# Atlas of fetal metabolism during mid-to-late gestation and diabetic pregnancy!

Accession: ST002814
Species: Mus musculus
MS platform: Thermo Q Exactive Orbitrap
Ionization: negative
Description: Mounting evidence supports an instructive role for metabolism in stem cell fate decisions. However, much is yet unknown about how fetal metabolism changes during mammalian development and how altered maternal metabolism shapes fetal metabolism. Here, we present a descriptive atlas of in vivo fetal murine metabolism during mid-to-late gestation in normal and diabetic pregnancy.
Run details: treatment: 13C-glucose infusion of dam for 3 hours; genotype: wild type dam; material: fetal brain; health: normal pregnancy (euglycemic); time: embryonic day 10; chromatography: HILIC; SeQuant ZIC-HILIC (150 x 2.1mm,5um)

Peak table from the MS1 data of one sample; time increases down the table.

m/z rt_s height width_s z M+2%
166.110 135 2.5e4 99 - -
187.116 139 9.0e4 57 - -
206.139 139 7.4e4 35 - -
171.113 139 5.6e4 31 - -
672.402 139 2.2e4 35 - -
134.046 142 2.3e5 41 - -
121.009 142 1.0e5 28 - -
296.081 142 6.4e4 38 - -
139.006 142 4.9e4 95 - -
182.935 145 1.1e5 38 - -
118.040 145 7.9e4 19 - -
182.954 145 7.6e4 53 - -
121.037 145 7.3e4 28 - -
158.081 145 6.6e4 59 - -
149.026 145 6.5e4 35 - -
221.102 145 4.6e4 47 - -
184.893 145 3.6e4 47 - -
184.933 145 3.5e4 44 - -
184.990 145 3.3e4 38 - -
165.995 145 3.1e4 118 - -
255.185 145 3.1e4 16 - -
569.263 145 3.1e4 50 - -
217.071 145 2.3e4 63 - -
192.049 145 2.2e4 29 - -
193.107 145 1.8e4 57 - -
77.038 148 1.1e5 35 - -
231.087 148 3.2e4 60 - -
727.371 148 2.9e4 25 - -
231.134 148 2.5e4 41 - -
112.039 148 2.0e4 129 - -
166.021 148 1.9e4 70 - -
154.997 151 2.5e5 22 - -
121.032 151 1.9e5 35 1 98
121.048 151 9.2e4 19 - -
241.082 151 7.0e4 35 - -
137.939 151 4.0e4 254 - -
157.013 151 3.9e4 16 - -
126.037 151 3.5e4 35 - -
206.008 151 2.9e4 19 - -
133.086 151 2.8e4 32 - -
